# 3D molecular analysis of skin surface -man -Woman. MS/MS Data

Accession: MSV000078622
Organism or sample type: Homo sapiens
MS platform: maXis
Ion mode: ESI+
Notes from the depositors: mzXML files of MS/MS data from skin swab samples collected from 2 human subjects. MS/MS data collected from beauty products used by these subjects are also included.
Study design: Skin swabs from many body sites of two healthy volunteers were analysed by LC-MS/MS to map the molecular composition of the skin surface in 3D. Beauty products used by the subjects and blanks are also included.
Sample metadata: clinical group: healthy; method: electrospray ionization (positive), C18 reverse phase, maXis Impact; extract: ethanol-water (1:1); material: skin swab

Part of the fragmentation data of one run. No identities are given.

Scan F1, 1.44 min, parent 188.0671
82.9768 ... 27, 115.0493 ... 36, 116.0613 ... 18, 116.9313 ... 34, 118.0615 ... 20, 126.0940 ... 28, 128.0504 ... 23, 135.9408 ... 25,
141.0610 ... 18, 142.0650 ... 20, 146.0612 ... 50, 147.0688 ... 21, 151.9922 ... 10, 152.0978 ... 35, 152.9480 ... 35, 155.0675 ... 30,
156.1425 ... 22, 162.9907 ... 21, 167.9782 ... 14, 169.1255 ... 17, 170.0767 ... 14, 171.1036 ... 19, 175.0785 ... 35, 181.0621 ... 35,
182.9874 ... 35, 188.0699 ... 100

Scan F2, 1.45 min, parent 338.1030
105.0302 ... 38, 105.8969 ... 77, 125.1615 ... 83, 226.2085 ... 85, 255.0539 ... 100, 277.0370 ... 98, 291.1322 ... 70, 328.3364 ... 91,
338.1047 ... 28

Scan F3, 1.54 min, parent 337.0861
114.0526 ... 84, 195.1371 ... 57, 209.0733 ... 71, 245.0402 ... 47, 252.1352 ... 96, 254.8796 ... 92, 270.1894 ... 84, 280.8837 ... 63,
290.7762 ... 84, 295.1333 ... 67, 306.1172 ... 98, 311.2119 ... 82, 335.1880 ... 82, 335.2225 ... 100

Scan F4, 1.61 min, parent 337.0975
221.0330 ... 85, 223.0973 ... 73, 255.1018 ... 45, 271.1686 ... 55, 276.2328 ... 58, 284.0277 ... 60, 301.7000 ... 58, 308.9091 ... 62,
309.1890 ... 43, 314.1398 ... 17, 315.1424 ... 73, 318.1955 ... 40, 318.8704 ... 100, 321.0849 ... 20, 335.1737 ... 78

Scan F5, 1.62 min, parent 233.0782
79.0167 ... 28, 113.1022 ... 19, 158.9556 ... 14, 188.9615 ... 20, 191.9389 ... 21, 198.1120 ... 6, 231.0993 ... 16, 231.1646 ... 14,
233.0795 ... 100

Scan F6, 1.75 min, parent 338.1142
137.9813 ... 63, 151.0075 ... 57, 151.0246 ... 72, 179.8484 ... 72, 195.1174 ... 60, 196.0165 ... 68, 216.0955 ... 92, 222.8446 ... 60,
227.1286 ... 58, 241.2444 ... 55, 256.2570 ... 32, 277.2162 ... 30, 291.1256 ... 53, 294.7570 ... 100, 303.0878 ... 67, 304.1698 ... 18,
312.1990 ... 43, 315.1317 ... 43, 319.2507 ... 48, 321.8628 ... 50, 334.8931 ... 48

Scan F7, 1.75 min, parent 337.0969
91.0130 ... 46, 101.9547 ... 75, 123.8579 ... 53, 202.8747 ... 63, 221.2431 ... 73, 223.0942 ... 70, 225.9812 ... 20, 243.1307 ... 68,
253.0903 ... 51, 267.0579 ... 100, 278.8789 ... 17, 283.1462 ... 58, 293.1736 ... 73, 294.1797 ... 71, 297.0749 ... 58, 299.2159 ... 64,
303.1744 ... 97, 317.2056 ... 58, 322.8526 ... 92, 330.1134 ... 27, 335.1773 ... 68

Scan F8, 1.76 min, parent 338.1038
166.0927 ... 41, 199.1806 ... 52, 207.0002 ... 39, 207.1606 ... 81, 223.9600 ... 64, 263.0139 ... 55, 295.1327 ... 47, 303.2885 ... 31,
319.6880 ... 89, 338.1079 ... 100

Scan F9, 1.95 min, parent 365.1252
83.9279 ... 21, 105.8888 ... 93, 113.8846 ... 45, 154.0013 ... 36, 171.0309 ... 62, 172.0449 ... 79, 221.1485 ... 74, 235.1166 ... 90,
268.1097 ... 74, 268.3118 ... 69, 273.3296 ... 72, 276.1205 ... 71, 281.0337 ... 86, 281.1738 ... 60, 283.1396 ... 53, 304.1492 ... 45,
307.1905 ... 79, 315.8425 ... 86, 325.2067 ... 100, 335.3597 ... 55, 343.1461 ... 45, 363.1848 ... 17, 363.2971 ... 74

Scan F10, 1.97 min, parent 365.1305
131.9491 ... 75, 152.0144 ... 87, 162.8105 ... 42, 172.0344 ... 47, 178.0645 ... 91, 179.1125 ... 98, 179.8617 ... 83, 184.7878 ... 77,
186.0100 ... 64, 192.8914 ... 79, 227.0776 ... 51, 239.1345 ... 91, 243.1059 ... 68, 249.0002 ... 96, 257.0574 ... 70, 258.7130 ... 100,
285.8487 ... 58, 288.8988 ... 72, 293.0135 ... 49, 298.1324 ... 60, 301.1574 ... 60, 307.2566 ... 45, 313.1950 ... 40, 317.1100 ... 53,
323.1674 ... 64, 323.2175 ... 81, 341.3307 ... 89, 342.1806 ... 53, 347.3062 ... 79, 349.8889 ... 53, 362.1348 ... 34, 362.9344 ... 89,
363.1695 ... 79

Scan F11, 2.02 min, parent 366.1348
107.9738 ... 8, 183.0471 ... 27, 209.9895 ... 25, 210.0443 ... 42, 231.0965 ... 21, 241.0562 ... 24, 245.0247 ... 33, 263.1727 ... 5,
265.0941 ... 37, 270.0754 ... 29, 277.0973 ... 18, 278.0589 ... 43, 284.1388 ... 35, 293.2796 ... 27, 301.1405 ... 29, 307.1419 ... 36,
319.1516 ... 24, 322.8674 ... 25, 323.1678 ... 31, 325.2249 ... 25, 330.8882 ... 44, 341.1730 ... 19, 349.1898 ... 29, 356.0141 ... 27,
359.2360 ... 25, 361.3743 ... 15, 362.1163 ... 48, 363.3634 ... 21, 363.8796 ... 14, 366.1375 ... 100

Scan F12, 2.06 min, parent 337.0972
156.1428 ... 74, 161.0505 ... 72, 164.1008 ... 43, 185.0452 ... 67, 195.2317 ... 100, 212.7703 ... 39, 225.0221 ... 59, 225.1117 ... 82,
228.9894 ... 61, 244.9717 ... 49, 247.0289 ... 66, 263.8738 ... 36, 268.9742 ... 77, 271.0247 ... 56, 278.0423 ... 61, 290.3556 ... 31,
293.1876 ... 38, 295.1881 ... 69, 296.1189 ... 44, 309.0739 ... 64, 315.1498 ... 36, 315.8781 ... 41, 334.2856 ... 11, 335.2105 ... 46

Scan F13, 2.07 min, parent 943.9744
103.0935 ... 13, 365.0119 ... 79, 593.9157 ... 81, 632.3671 ... 36, 635.3536 ... 38, 649.0119 ... 70, 702.7739 ... 49, 730.4247 ... 100,
740.1339 ... 51, 785.4349 ... 89

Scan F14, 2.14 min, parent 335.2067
159.1037 ... 67, 208.0469 ... 80, 215.0961 ... 43, 225.1144 ... 67, 238.8668 ... 53, 245.8132 ... 92, 254.0348 ... 96, 263.9995 ... 73,
277.2095 ... 20, 294.2276 ... 100, 295.1672 ... 98, 299.1505 ... 33, 311.0501 ... 94, 317.8369 ... 80, 318.1280 ... 75, 333.1907 ... 71

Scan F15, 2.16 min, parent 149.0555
113.9653 ... 44, 114.0355 ... 12, 115.0024 ... 41, 130.0492 ... 22, 139.0495 ... 53, 149.0564 ... 100

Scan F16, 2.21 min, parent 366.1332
243.0964 ... 23, 273.1155 ... 20, 280.0799 ... 30, 299.1228 ... 25, 309.9452 ... 47, 327.0070 ... 23, 341.1723 ... 35, 341.8528 ... 30,
343.1051 ... 22, 344.9103 ... 16, 366.1299 ... 100

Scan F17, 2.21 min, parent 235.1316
166.0876 ... 35, 195.9690 ... 33, 197.0376 ... 21, 209.9574 ... 22, 210.9506 ... 32, 211.9868 ... 22, 212.0071 ... 22, 215.9755 ... 26,
216.0837 ... 24, 233.0767 ... 100, 233.1065 ... 6, 233.1368 ... 6

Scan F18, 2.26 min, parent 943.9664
270.8936 ... 100, 497.8871 ... 89, 565.9786 ... 68, 619.1434 ... 23, 649.8436 ... 64, 650.5744 ... 72, 650.7064 ... 21, 673.6867 ... 13,
754.0713 ... 100, 874.3613 ... 38, 934.0283 ... 28, 934.6001 ... 38, 940.9999 ... 68

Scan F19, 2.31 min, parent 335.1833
150.9758 ... 100, 190.9283 ... 28, 221.0804 ... 83, 225.0996 ... 70, 251.1532 ... 31, 271.0540 ... 68, 289.1087 ... 70, 311.0555 ... 35,
311.1802 ... 57, 333.2107 ... 78

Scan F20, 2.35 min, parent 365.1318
114.0738 ... 10, 120.0818 ... 8, 168.0636 ... 8, 171.8753 ... 10, 183.0335 ... 8, 187.0758 ... 10, 204.0786 ... 10, 207.9753 ... 9,
219.2111 ... 7, 237.1322 ... 10, 238.9747 ... 9, 243.0968 ... 10, 273.1586 ... 9, 295.7935 ... 7, 302.8975 ... 12, 310.8889 ... 11,
319.1479 ... 8, 322.0059 ... 4, 322.0737 ... 12, 324.8551 ... 10, 327.0435 ... 9, 327.2559 ... 8, 332.3160 ... 7, 332.3777 ... 6,
332.9041 ... 7, 333.3145 ... 11, 347.0876 ... 10, 357.4349 ... 10, 365.1367 ... 100

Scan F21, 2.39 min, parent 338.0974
140.0371 ... 78, 147.9634 ... 92, 167.0742 ... 100, 167.1334 ... 78, 170.8748 ... 47, 189.0546 ... 96, 192.1155 ... 100, 192.2286 ... 55,
217.0769 ... 84, 223.0974 ... 80, 225.1085 ... 65, 241.0900 ... 67, 293.0443 ... 61, 304.0798 ... 27, 312.8536 ... 80, 314.0588 ... 65,
315.7435 ... 49, 335.1556 ... 63, 336.2350 ... 76

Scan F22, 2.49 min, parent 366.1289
102.1417 ... 63, 169.1307 ... 65, 176.9057 ... 38, 203.8965 ... 83, 227.0566 ... 62, 237.0247 ... 90, 237.0737 ... 100, 279.0151 ... 90,
280.8666 ... 58, 313.1562 ... 60, 320.2223 ... 25, 323.9980 ... 60, 326.7948 ... 38, 331.1448 ... 58, 337.2063 ... 79, 339.2305 ... 73,
345.0878 ... 69, 349.0070 ... 52, 351.6930 ... 21, 352.9894 ... 17, 364.2056 ... 60

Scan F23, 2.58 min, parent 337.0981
93.0465 ... 87, 94.1228 ... 65, 105.0508 ... 77, 133.9827 ... 45, 137.0480 ... 38, 141.0494 ... 65, 152.0465 ... 75, 153.1899 ... 60,
186.0429 ... 75, 191.1348 ... 63, 219.9988 ... 38, 223.0916 ... 52, 240.9450 ... 45, 248.0561 ... 72, 261.1457 ... 95, 269.0036 ... 83,
285.1462 ... 45, 285.1731 ... 30, 286.2294 ... 52, 292.9559 ... 100, 297.0787 ... 67, 314.1225 ... 58, 315.1252 ... 58, 319.2832 ... 80,
320.2798 ... 58, 322.0918 ... 62, 335.1852 ... 67

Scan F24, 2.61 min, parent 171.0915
113.9590 ... 98, 128.9847 ... 89, 131.1068 ... 78, 131.9240 ... 29, 151.9556 ... 100, 154.9685 ... 82, 156.1054 ... 100, 169.0500 ... 100

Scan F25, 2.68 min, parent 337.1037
94.9548 ... 4, 98.0991 ... 15, 104.9589 ... 8, 158.9205 ... 7, 197.1104 ... 4, 206.0508 ... 13, 223.0978 ... 13, 261.1517 ... 11,
282.8382 ... 11, 285.0046 ... 10, 293.1736 ... 10, 319.3005 ... 12, 335.2137 ... 9, 335.2575 ... 14, 337.1058 ... 100

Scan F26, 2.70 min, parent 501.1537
181.0756 ... 27, 261.1067 ... 17, 299.1540 ... 19, 311.1378 ... 4, 337.1004 ... 11, 342.8436 ... 15, 343.0168 ... 20, 343.1311 ... 22,
369.7648 ... 27, 399.1216 ... 16, 402.6643 ... 18, 407.1379 ... 6, 409.2168 ... 14, 422.0182 ... 19, 436.1299 ... 18, 456.1437 ... 27,
498.2420 ... 6, 499.2065 ... 16, 501.1595 ... 100

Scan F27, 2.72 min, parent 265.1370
98.9764 ... 37, 139.0754 ... 28, 142.0770 ... 41, 193.0988 ... 21, 194.9646 ... 38, 205.0749 ... 14, 209.0846 ... 26, 221.9957 ... 35,
233.1765 ... 41, 239.1592 ... 33, 247.0850 ... 36, 249.1479 ... 34, 262.7335 ... 44, 263.1133 ... 35, 263.1418 ... 100, 263.2370 ... 28

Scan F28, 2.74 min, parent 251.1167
109.0684 ... 76, 113.0726 ... 83, 115.9568 ... 44, 120.0469 ... 89, 131.0362 ... 85, 136.0013 ... 24, 152.9460 ... 67, 153.0937 ... 96,
157.8760 ... 83, 184.0581 ... 96, 184.1202 ... 70, 191.0714 ... 61, 196.0640 ... 81, 199.0633 ... 69, 207.1008 ... 87, 207.9810 ... 81,
229.0736 ... 100, 233.0787 ... 94, 235.1351 ... 74, 236.1340 ... 46, 238.1416 ... 74, 249.0726 ... 76, 249.1134 ... 63, 249.1480 ... 76

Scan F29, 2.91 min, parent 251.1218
80.8728 ... 8, 113.0789 ... 10, 121.0849 ... 9, 122.9713 ... 9, 144.0744 ... 8, 150.9782 ... 6, 152.0218 ... 9, 152.0561 ... 10,
158.9707 ... 7, 165.0786 ... 6, 169.0583 ... 8, 169.1230 ... 8, 177.9290 ... 8, 181.1265 ... 9, 184.0624 ... 10, 197.0070 ... 6,
199.1330 ... 8, 208.1819 ... 8, 211.0820 ... 9, 212.0912 ... 9, 217.0475 ... 6, 220.0575 ... 6, 222.0342 ... 12, 223.8559 ... 5,
225.1621 ... 6, 229.0704 ... 8, 230.0777 ... 8, 230.1351 ... 8, 232.0685 ... 8, 232.2444 ... 6, 235.0898 ... 8, 246.7941 ... 3,
247.7392 ... 6, 249.1173 ... 8, 251.1257 ... 100

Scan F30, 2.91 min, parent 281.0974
111.0436 ... 75, 120.1624 ... 66, 121.1002 ... 74, 127.0367 ... 65, 127.0794 ... 49, 142.8705 ... 12, 143.0466 ... 57, 151.9065 ... 22,
155.0304 ... 71, 161.0654 ... 83, 177.0169 ... 60, 185.0909 ... 69, 191.0603 ... 57, 202.0421 ... 75, 202.1609 ... 18, 204.8697 ... 58,
211.0548 ... 74, 216.0487 ... 100, 223.0497 ... 86, 223.0942 ... 48, 232.0563 ... 71, 233.0853 ... 26, 234.0648 ... 66, 235.1043 ... 54,
241.0157 ... 69, 250.2517 ... 20, 251.0616 ... 38, 259.0685 ... 83, 260.0561 ... 62, 261.0746 ... 62, 263.1256 ... 51, 265.1336 ... 58,
269.9605 ... 86, 279.0551 ... 62, 279.1548 ... 69

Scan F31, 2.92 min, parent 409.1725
182.0679 ... 43, 195.0952 ... 83, 221.0773 ... 78, 237.0645 ... 81, 237.1197 ... 69, 260.0914 ... 54, 267.3117 ... 46, 278.1581 ... 22,
291.1630 ... 44, 300.1221 ... 63, 311.1519 ... 48, 324.1270 ... 74, 334.0669 ... 48, 337.9158 ... 48, 347.0614 ... 96, 385.0760 ... 54,
386.1234 ... 100, 387.1840 ... 70, 393.2110 ... 35, 402.2171 ... 70, 406.1545 ... 24, 407.1664 ... 74

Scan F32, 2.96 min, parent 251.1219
110.0789 ... 7, 115.0345 ... 8, 117.0714 ... 6, 124.0020 ... 5, 138.0118 ... 4, 143.1085 ... 5, 147.9924 ... 9, 151.0736 ... 6,
158.0086 ... 5, 173.8799 ... 6, 175.1419 ... 5, 178.9820 ... 7, 184.0527 ... 9, 193.0601 ... 9, 193.0795 ... 6, 197.0630 ... 7,
202.1073 ... 9, 208.0499 ... 6, 209.1048 ... 6, 214.8627 ... 5, 217.9399 ... 5, 219.7713 ... 4, 221.1218 ... 6, 222.0818 ... 8,
226.9248 ... 7, 227.9509 ... 7, 229.0736 ... 14, 234.9976 ... 7, 235.1380 ... 6, 244.0939 ... 7, 245.0650 ... 6, 248.0809 ... 5,
248.7617 ... 9, 249.0600 ... 7, 249.1151 ... 17, 251.1254 ... 100

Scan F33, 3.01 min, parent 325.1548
123.0444 ... 53, 135.0423 ... 44, 143.0873 ... 19, 147.0451 ... 61, 152.0810 ... 56, 156.9797 ... 53, 157.0895 ... 17, 158.0539 ... 15,
236.1650 ... 67, 241.1213 ... 51, 261.2649 ... 62, 263.0922 ... 46, 267.0194 ... 53, 267.2699 ... 51, 285.2760 ... 75, 286.3037 ... 22,
305.1675 ... 51, 307.1561 ... 96, 308.1231 ... 42, 309.1091 ... 54, 309.1756 ... 42, 311.3246 ... 35, 322.6960 ... 72, 323.1475 ... 100,
323.1867 ... 61, 323.2397 ... 37

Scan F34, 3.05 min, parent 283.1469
112.9858 ... 19, 120.0905 ... 21, 124.0508 ... 22, 125.1327 ... 20, 127.0390 ... 18, 153.0518 ... 27, 156.0753 ... 23, 159.1314 ... 27,
166.0954 ... 24, 169.1024 ... 23, 170.0224 ... 24, 171.0725 ... 26, 177.1707 ... 31, 179.1179 ... 24, 201.1153 ... 22, 211.2227 ... 21,
217.1180 ... 24, 229.2303 ... 28, 231.0358 ... 24, 232.0231 ... 21, 241.0239 ... 26, 241.1950 ... 19, 243.2280 ... 25, 249.1071 ... 27,
259.0750 ... 29, 263.0207 ... 17, 265.1412 ... 81, 266.1219 ... 20, 266.1345 ... 19, 266.1708 ... 21, 274.1924 ... 29, 275.0566 ... 18,
277.0738 ... 19, 278.0056 ... 21, 281.0596 ... 21, 281.1383 ... 100

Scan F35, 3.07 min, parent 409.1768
99.0437 ... 54, 124.0375 ... 58, 141.0824 ... 49, 159.0937 ... 49, 191.0659 ... 43, 207.0979 ... 35, 207.1351 ... 32, 227.1767 ... 28,
239.1285 ... 55, 241.1487 ... 45, 246.9099 ... 50, 259.0334 ... 26, 261.1615 ... 60, 265.0744 ... 33, 266.0799 ... 54, 273.1223 ... 49,
276.1006 ... 60, 278.1564 ... 71, 279.1616 ... 36, 287.0986 ... 49, 297.1471 ... 21, 298.1119 ... 29, 314.9977 ... 48, 316.0937 ... 18,
341.2278 ... 40, 345.1361 ... 41, 346.1315 ... 36, 351.1411 ... 28, 363.2493 ... 20, 388.1051 ... 35, 393.2546 ... 34, 395.1277 ... 28,
402.1535 ... 49, 406.3272 ... 49, 407.1987 ... 100

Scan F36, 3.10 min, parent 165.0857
106.0323 ... 82, 109.0540 ... 41, 146.0235 ... 32, 163.0801 ... 75, 165.0857 ... 100

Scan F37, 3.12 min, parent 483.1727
115.0515 ... 44, 135.0397 ... 41, 137.0580 ... 100, 151.0345 ... 35, 153.8358 ... 46, 181.0485 ... 41, 181.0730 ... 35, 182.0519 ... 44,
182.0760 ... 47, 232.0776 ... 33, 241.0775 ... 56, 252.0908 ... 31, 257.1340 ... 36, 261.0489 ... 32, 265.1683 ... 42, 267.1100 ... 42,
271.0966 ... 30, 279.1050 ... 53, 279.3445 ... 31, 284.1552 ... 40, 287.0985 ... 34, 309.1365 ... 30, 315.1778 ... 42, 325.0881 ... 35,
325.1133 ... 42, 337.0968 ... 44, 344.1200 ... 36, 348.1785 ... 34, 376.1029 ... 51, 406.1266 ... 44, 428.1737 ... 32, 441.1364 ... 35,
463.2189 ... 40, 464.8653 ... 40, 475.2778 ... 36, 481.2430 ... 79

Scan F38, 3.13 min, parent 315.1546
74.8879 ... 17, 105.0324 ... 21, 132.0772 ... 18, 137.0641 ... 21, 139.0355 ... 20, 143.8165 ... 21, 149.0612 ... 56, 155.0924 ... 17,
161.1362 ... 25, 167.0690 ... 20, 170.1133 ... 16, 177.0965 ... 21, 178.0698 ... 17, 185.1018 ... 19, 185.1235 ... 17, 186.1350 ... 18,
199.0769 ... 19, 211.0755 ... 54, 212.0778 ... 17, 223.1984 ... 19, 225.0876 ... 22, 228.1617 ... 19, 235.1105 ... 18, 251.1153 ... 17,
253.1252 ... 17, 261.1325 ... 25, 273.1141 ... 20, 278.0885 ... 27, 279.1354 ... 100, 280.1395 ... 40, 295.2014 ... 18, 297.1489 ... 31,
297.1950 ... 18, 299.1518 ... 24, 313.0918 ... 19, 313.1810 ... 19

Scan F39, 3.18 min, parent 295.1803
107.0492 ... 48, 110.9766 ... 62, 128.0641 ... 48, 129.0910 ... 43, 131.0454 ... 62, 132.0544 ... 56, 133.0650 ... 53, 142.0748 ... 58,
147.0908 ... 52, 180.9928 ... 44, 184.0960 ... 48, 187.0786 ... 44, 192.0908 ... 57, 197.0803 ... 57, 202.0989 ... 61, 211.0767 ... 73,
225.0848 ... 47, 227.0629 ... 70, 232.1567 ... 76, 237.0824 ... 100, 241.0790 ... 71, 241.1272 ... 44, 245.0620 ... 51, 257.2555 ... 46,
258.0159 ... 53, 270.9919 ... 51, 272.8759 ... 48, 275.1426 ... 48, 277.1152 ... 43, 278.1360 ... 51, 279.1385 ... 82, 279.2316 ... 46,
280.1436 ... 66, 293.0853 ... 47, 293.1336 ... 68, 293.1807 ... 65

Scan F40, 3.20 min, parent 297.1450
100.1262 ... 40, 108.0150 ... 65, 110.9787 ... 44, 137.0618 ... 49, 148.0796 ... 49, 149.0549 ... 51, 170.1081 ... 40, 177.0912 ... 74,
185.0938 ... 42, 211.0739 ... 100, 215.0699 ... 49, 216.1249 ... 40, 224.0825 ... 49, 225.0936 ... 52, 226.0951 ... 48, 228.1227 ... 47,
232.9305 ... 20, 237.0973 ... 49, 241.0653 ... 61, 255.1369 ... 36, 257.2490 ... 66, 258.0861 ... 16, 261.1133 ... 33, 274.8982 ... 37,
275.3141 ... 37, 277.1169 ... 48, 278.1202 ... 52, 278.1715 ... 34, 279.1255 ... 47, 279.1483 ... 66, 279.1883 ... 38, 280.1418 ... 45,
281.1104 ... 22, 281.1460 ... 45, 295.1092 ... 38, 295.1506 ... 70
